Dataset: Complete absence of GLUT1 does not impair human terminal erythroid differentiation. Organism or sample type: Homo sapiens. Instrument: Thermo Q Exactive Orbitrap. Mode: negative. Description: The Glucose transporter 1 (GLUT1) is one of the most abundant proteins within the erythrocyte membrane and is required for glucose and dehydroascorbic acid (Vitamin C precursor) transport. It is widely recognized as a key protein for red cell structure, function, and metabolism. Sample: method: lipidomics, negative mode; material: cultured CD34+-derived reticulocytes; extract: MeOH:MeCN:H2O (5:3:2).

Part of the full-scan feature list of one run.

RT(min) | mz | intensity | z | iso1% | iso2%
3.52 | 859.6179 | 5.4e5 | 1 | 48 | 14
3.53 | 754.5719 | 3.3e5 | 1 | 43 | -
3.54 | 882.6600 | 3.0e5 | 1 | 55 | -
3.54 | 778.5759 | 7.3e5 | 1 | 52 | -
3.54 | 832.6443 | 4.6e5 | 1 | 47 | 15
3.57 | 871.6924 | 1.7e5 | 1 | 55 | -
3.59 | 780.5920 | 3.8e5 | 1 | 47 | 27
3.83 | 701.5950 | 5.2e5 | 1 | 56 | 19
3.89 | 715.6108 | 2.3e5 | - | - | -
4.30 | 389.3096 | 1.5e6 | - | - | -
4.32 | 165.8365 | 4.9e5 | - | - | -
4.32 | 134.8935 | 3.3e5 | - | - | -
4.32 | 164.8387 | 3.2e5 | - | - | -
4.32 | 162.8415 | 3.2e5 | - | - | -
4.32 | 163.8394 | 5.0e5 | - | - | -
4.34 | 211.9288 | 1.7e5 | - | - | -
4.34 | 390.3128 | 3.5e5 | - | - | -
4.48 | 525.2498 | 2.9e5 | - | - | -
4.52 | 225.9263 | 3.5e5 | - | - | -
4.56 | 435.2026 | 1.3e6 | 1 | 27 | -
4.60 | 411.1582 | 4.0e5 | - | - | -
4.60 | 477.2497 | 3.7e5 | - | - | -
4.70 | 170.8324 | 2.7e5 | - | - | -
4.71 | 209.9486 | 2.8e6 | 1 | 13 | 14
4.71 | 198.9071 | 1.7e5 | - | - | -
4.71 | 182.9293 | 1.7e5 | 1 | 12 | 45
4.72 | 243.8992 | 2.3e6 | - | - | -
4.72 | 245.8947 | 9.1e5 | - | - | -
4.72 | 216.8800 | 4.9e5 | - | - | -
4.72 | 189.8608 | 3.6e5 | - | - | -
4.72 | 218.8761 | 2.9e5 | - | - | -
4.72 | 240.9694 | 2.8e5 | 1 | 6 | 47
4.72 | 191.8575 | 2.7e5 | - | - | -
4.72 | 210.9309 | 2.1e5 | - | - | -
4.72 | 192.9580 | 1.8e5 | - | - | -
4.73 | 217.0027 | 1.8e6 | 1 | 6 | 1
4.73 | 170.8324 | 5.2e5 | 1 | 5 | 56
4.73 | 190.8586 | 1.7e5 | - | - | -
4.74 | 234.9756 | 1.7e6 | 1 | 5 | 39
4.74 | 201.0250 | 8.9e5 | 1 | 10 | 14
4.74 | 168.8354 | 3.4e5 | - | - | -
4.75 | 243.9530 | 1.7e5 | - | - | -
4.76 | 141.0158 | 2.6e6 | 1 | 4 | 1
4.76 | 305.0235 | 2.0e5 | 1 | 9 | -
4.76 | 223.0199 | 2.0e5 | - | - | -
4.76 | 143.9904 | 1.9e5 | - | - | -
4.77 | 200.8923 | 2.3e5 | - | - | -
4.78 | 158.9745 | 1.7e6 | - | - | -
4.78 | 198.8966 | 4.1e5 | - | - | -
4.78 | 276.8746 | 2.7e5 | - | - | -
4.80 | 378.2416 | 3.2e5 | 1 | 23 | -
